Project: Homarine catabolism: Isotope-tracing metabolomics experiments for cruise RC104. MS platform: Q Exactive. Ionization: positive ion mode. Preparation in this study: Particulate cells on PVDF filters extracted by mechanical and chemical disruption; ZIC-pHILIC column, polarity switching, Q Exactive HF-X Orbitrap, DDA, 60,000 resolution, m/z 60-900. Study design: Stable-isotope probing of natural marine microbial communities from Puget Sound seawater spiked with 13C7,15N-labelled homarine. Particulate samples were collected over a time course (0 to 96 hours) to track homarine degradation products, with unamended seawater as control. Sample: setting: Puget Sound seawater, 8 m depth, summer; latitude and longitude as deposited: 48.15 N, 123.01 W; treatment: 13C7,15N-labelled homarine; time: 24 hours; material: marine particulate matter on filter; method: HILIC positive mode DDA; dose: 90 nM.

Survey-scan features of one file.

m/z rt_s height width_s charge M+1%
137.636 503 1.8e4 15 - -
138.475 503 1.7e4 14 - -
110.060 503 1.2e4 37 - -
139.052 504 4.3e4 17 1 18
133.076 504 1.2e4 18 - -
126.053 504 8.8e3 30 - -
228.984 504 7.4e3 14 - -
174.124 504 6.7e3 22 - -
584.437 506 8.2e3 12 - -
200.933 506 7.0e3 6 - -
176.105 507 3.8e4 26 - -
180.118 507 3.1e4 22 - -
158.081 507 2.6e4 38 - -
208.100 507 2.0e4 22 - -
605.743 507 1.1e4 20 - -
355.368 507 1.0e4 47 - -
425.787 507 9.8e3 15 - -
138.140 507 8.6e3 14 - -
115.095 507 7.1e3 10 - -
315.845 507 7.0e3 26 - -
179.115 509 2.3e4 22 - -
159.076 509 2.2e4 22 - -
95.049 509 2.0e4 8 - -
114.987 509 1.5e4 23 - -
116.985 509 1.3e4 28 - -
312.887 509 1.2e4 23 - -
138.084 509 1.1e4 17 - -
177.108 509 1.1e4 27 - -
162.094 509 1.1e4 18 - -
310.889 509 9.4e3 29 - -
607.741 509 8.8e3 8 - -
395.758 509 8.6e3 22 - -
603.745 509 7.6e3 12 - -
202.931 509 7.2e3 9 - -
140.143 509 6.7e3 26 - -
179.121 510 2.1e4 19 - -
164.136 510 1.8e4 34 - -
112.062 510 1.6e4 20 - -
204.105 510 1.1e4 25 - -
220.169 510 8.0e3 52 - -
324.216 510 7.9e3 38 - -
445.736 510 6.8e3 14 - -
174.112 511 4.6e4 25 - -
156.991 511 4.4e4 80 - -
73.077 511 3.6e4 22 - -
125.107 511 3.5e4 189 - -
195.123 511 3.0e4 5 - -
199.037 511 2.7e4 58 - -
99.092 511 2.2e4 8 - -
213.123 511 1.4e4 16 - -
127.087 511 1.4e4 19 - -
89.071 511 1.3e4 82 - -
273.126 511 1.2e4 19 - -
257.149 511 1.1e4 37 - -
352.259 511 1.1e4 15 - -
237.196 511 9.9e3 49 - -
313.175 511 8.7e3 39 - -
708.511 511 8.1e3 16 - -
151.096 511 8.0e3 36 - -
244.190 511 7.7e3 41 - -
156.102 511 7.2e3 11 - -
95.049 513 2.4e4 9 - -
234.185 513 1.5e4 96 - -
279.159 513 1.3e4 91 - -
112.087 513 1.2e4 35 - -
199.188 513 1.1e4 23 - -
399.754 513 1.0e4 38 - -
371.326 513 7.2e3 22 - -
102.092 514 3.7e4 33 - -
144.078 514 2.8e4 7 - -
113.048 514 1.0e4 7 - -
179.104 514 8.9e3 11 - -
123.055 514 6.9e3 14 - -
170.027 514 6.7e3 15 - -
128.071 515 4.4e4 26 - -
248.990 515 1.3e4 60 - -
177.131 515 1.0e4 22 - -
339.832 515 7.4e3 19 - -
275.175 515 7.2e3 30 - -
259.169 515 7.2e3 15 - -
140.037 517 2.5e4 24 - -
200.933 517 9.9e3 41 - -
84.081 517 9.6e3 45 - -
198.112 517 9.6e3 28 - -
272.142 517 9.0e3 45 - -
396.394 517 8.9e3 66 - -
317.843 517 8.8e3 18 - -
266.074 517 8.4e3 19 - -
260.151 518 2.5e4 39 - -
186.076 518 1.1e4 36 - -
267.155 518 7.2e3 24 - -
123.117 518 7.2e3 9 - -
317.134 519 2.7e4 20 - -
283.906 519 2.5e4 54 - -
144.138 519 1.3e4 33 - -
136.021 519 1.2e4 39 - -
299.884 519 1.1e4 56 - -
190.050 519 8.5e3 63 - -
77.039 519 7.2e3 43 - -
144.078 521 3.7e4 13 - -
